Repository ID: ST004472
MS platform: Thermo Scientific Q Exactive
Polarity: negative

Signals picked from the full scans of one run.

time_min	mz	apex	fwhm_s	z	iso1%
2.71	300.084	1.4e5	4	-	-
2.71	393.028	1.2e5	7	-	-
2.71	224.917	1.1e5	3	-	-
2.71	523.149	7.5e4	5	-	-
2.71	249.051	5.4e4	4	-	-
2.71	221.049	5.1e4	9	-	-
2.72	110.975	3.9e5	10	-	-
2.72	300.025	3.7e5	7	-	-
2.72	412.196	1.4e5	2	-	-
2.72	436.244	1.4e5	6	-	-
2.72	117.928	7.3e4	4	-	-
2.72	206.991	4.9e4	3	-	-
2.72	171.847	4.7e4	3	-	-
2.72	136.347	4.2e4	4	-	-
2.72	72.939	4.0e4	5	-	-
2.73	271.227	1.7e5	6	-	-
2.73	361.064	1.3e5	3	-	-
2.73	100.933	1.1e5	6	-	-
2.73	72.255	5.9e4	8	-	-
2.74	227.022	2.7e5	8	-	-
2.74	164.035	2.4e5	4	-	-
2.74	75.145	2.3e5	7	-	-
2.74	487.399	1.9e5	6	-	-
2.74	436.271	1.6e5	7	-	-
2.74	226.031	1.5e5	2	-	-
2.74	224.165	1.2e5	9	-	-
2.75	694.566	2.7e5	5	-	-
2.75	300.080	2.5e5	7	-	-
2.75	376.270	1.9e5	8	-	-
2.75	269.248	1.9e5	8	-	-
2.75	92.050	1.5e5	3	-	-
2.75	515.431	1.3e5	3	-	-
2.75	315.063	5.1e4	5	-	-
2.75	118.918	4.9e4	3	-	-
2.76	659.545	4.0e5	4	1	42
2.76	569.335	3.7e5	7	1	38
2.76	666.535	2.4e5	3	-	-
2.76	371.280	1.9e5	6	-	-
2.76	125.900	1.8e5	11	-	-
2.76	167.851	1.5e5	7	-	-
2.76	156.001	1.3e5	5	-	-
2.76	791.550	1.3e5	6	-	-
2.76	763.520	1.1e5	5	-	-
2.76	585.509	4.9e4	3	-	-
2.76	186.077	4.1e4	10	-	-
2.77	511.219	3.2e5	7	-	-
2.77	373.259	3.2e5	7	-	-
2.77	372.275	2.7e5	8	-	-
2.77	130.944	2.3e5	20	-	-
2.77	169.849	2.2e5	10	-	-
2.77	429.194	2.0e5	8	-	-
2.77	297.243	2.0e5	6	-	-
2.77	476.191	1.6e5	5	-	-
2.77	375.024	1.3e5	9	-	-
2.77	285.065	1.2e5	5	-	-
2.77	99.925	9.3e4	6	-	-
2.77	510.223	9.3e4	3	-	-
2.77	78.941	9.2e4	8	-	-
2.77	163.076	1.7e5	6	-	-
2.77	243.060	1.4e5	5	-	-
2.77	214.108	1.1e5	6	-	-
2.77	250.002	1.1e5	6	-	-
2.77	493.122	1.0e5	6	-	-
2.77	496.238	9.1e4	3	-	-
2.77	316.057	8.9e4	5	-	-
2.77	80.940	7.0e4	9	-	-
2.77	112.015	4.6e4	7	-	-
2.78	470.242	2.1e5	6	-	-
2.78	443.223	1.6e5	5	-	-
2.78	134.865	1.5e5	7	-	-
2.78	352.212	1.2e5	5	-	-
2.78	498.273	9.0e4	6	-	-
2.78	489.170	7.8e4	6	-	-
2.78	391.049	7.1e4	7	-	-
2.78	105.960	7.0e4	2	-	-
2.78	122.975	4.2e4	10	-	-
2.79	315.057	4.3e5	7	-	-
2.79	146.908	2.9e5	7	-	-
2.79	771.504	1.8e5	3	1	45
2.79	169.833	1.6e5	4	-	-
2.79	407.256	1.5e5	5	-	-
2.79	403.269	1.2e5	6	-	-
2.79	275.036	1.0e5	10	-	-
2.79	215.837	9.7e4	5	-	-
2.79	317.054	9.4e4	4	-	-
2.79	803.493	8.6e4	3	-	-
2.79	98.949	8.5e4	5	-	-
2.79	418.602	8.3e4	4	-	-
2.79	472.888	7.8e4	5	-	-
2.79	300.043	6.9e4	6	-	-
2.79	224.136	5.0e4	3	-	-
2.80	461.347	2.5e5	6	1	24
2.80	743.472	1.6e5	5	1	58
2.80	495.120	1.5e5	7	-	-
2.80	203.082	9.2e4	6	-	-
2.80	132.081	9.1e4	2	-	-
2.80	176.817	8.9e4	4	-	-
2.80	385.045	8.4e4	5	-	-
2.80	235.181	7.3e4	6	-	-
2.80	435.044	7.2e4	3	-	-
